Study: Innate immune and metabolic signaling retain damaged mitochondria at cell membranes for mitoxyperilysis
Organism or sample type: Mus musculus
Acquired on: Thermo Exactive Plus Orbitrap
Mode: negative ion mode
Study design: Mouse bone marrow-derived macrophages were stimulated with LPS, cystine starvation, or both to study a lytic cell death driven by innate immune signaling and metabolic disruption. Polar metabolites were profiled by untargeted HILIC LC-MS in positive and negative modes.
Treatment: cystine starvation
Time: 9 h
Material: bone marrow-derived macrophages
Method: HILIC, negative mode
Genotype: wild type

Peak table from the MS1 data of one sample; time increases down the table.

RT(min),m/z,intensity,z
17.86,276.1384,1.9e5,-
17.86,450.0403,1.9e5,-
17.86,101.0607,1.8e5,-
17.86,141.0416,8.0e4,-
17.86,98.9738,6.8e4,-
17.90,424.8984,1.0e6,-
17.90,236.0151,9.8e5,-
17.90,342.8954,9.4e5,-
17.90,673.9563,9.0e5,-
17.90,506.9013,7.7e5,-
17.90,879.0082,7.4e5,-
17.90,588.9049,7.0e5,-
17.90,797.0052,6.8e5,2
17.90,300.0812,6.5e5,-
17.90,670.9090,6.2e5,-
17.90,755.9602,6.2e5,-
17.90,756.0018,6.1e5,2
17.90,532.0431,5.7e5,-
17.90,414.9998,5.3e5,-
17.90,320.9132,4.7e5,-
17.90,468.9459,4.5e5,-
17.90,837.9647,4.5e5,-
17.90,646.0321,4.4e5,-
17.90,728.0354,4.1e5,-
17.90,564.0280,4.1e5,-
17.90,400.0216,4.0e5,-
17.90,482.0241,3.9e5,-
17.90,141.0345,3.9e5,-
17.90,318.0180,3.9e5,-
17.90,342.9788,3.8e5,-
17.90,856.9001,3.7e5,-
17.90,774.8960,3.6e5,-
17.90,118.9515,3.5e5,-
17.90,752.9146,3.5e5,-
17.90,674.4581,3.5e5,-
17.90,810.0389,3.4e5,-
17.90,580.9599,3.4e5,-
17.90,247.9709,3.3e5,-
17.90,673.9982,3.3e5,-
17.90,160.9621,3.1e5,-
17.90,140.9727,3.0e5,-
17.90,715.4589,2.8e5,-
17.90,340.9166,2.7e5,-
17.90,402.9168,2.6e5,-
17.90,756.4628,2.5e5,-
17.90,797.4635,2.5e5,-
17.90,171.0064,2.4e5,-
17.90,484.9192,2.2e5,-
17.90,510.0614,2.0e5,-
17.90,504.9220,2.0e5,-
17.90,838.4665,1.9e5,-
17.90,298.9314,1.9e5,-
17.90,268.9416,1.9e5,-
17.90,214.0333,1.8e5,-
17.90,410.0481,1.6e5,-
17.90,342.2002,8.0e4,-
17.90,112.0516,6.0e4,-
17.94,339.0785,8.6e5,-
17.94,311.0147,5.7e5,-
17.94,242.9649,5.3e5,-
17.94,497.0029,4.8e5,-
17.94,579.0063,4.4e5,-
17.94,314.0262,4.4e5,-
17.94,650.0390,3.8e5,-
17.94,585.0881,3.8e5,-
17.94,258.9129,3.0e5,-
17.94,661.0099,2.9e5,-
17.94,409.9822,2.7e5,-
17.94,217.0829,2.5e5,-
17.94,133.0142,1.5e5,-
17.94,805.5051,1.5e5,-
17.94,586.9255,1.3e5,-
17.94,662.9634,8.8e4,-
17.94,663.9790,7.7e4,-
17.94,236.9991,7.2e4,-
17.94,305.0776,7.2e4,-
17.94,260.9101,6.6e4,-
17.98,282.0381,1.0e6,-
17.98,732.0437,9.8e5,-
17.98,606.0743,7.0e5,-
17.98,247.0934,5.2e5,-
17.98,682.4992,4.4e5,-
17.98,896.0510,3.7e5,-
17.98,715.5012,3.1e5,-
17.98,491.9845,3.0e5,-
17.98,141.0607,2.9e5,-
17.98,161.9941,2.8e5,-
17.98,403.1942,2.8e5,-
17.98,573.9888,2.8e5,-
17.98,327.9791,2.6e5,-
17.98,351.0784,2.4e5,-
17.98,111.0200,2.2e5,-
17.98,422.9195,2.0e5,-
17.98,386.9433,1.9e5,-
17.98,292.0103,1.3e5,-
17.98,432.9483,1.2e5,-
17.98,350.9449,8.5e4,-
17.98,171.1027,6.9e4,-
18.01,241.0941,9.2e5,1
18.01,332.0306,3.0e5,-
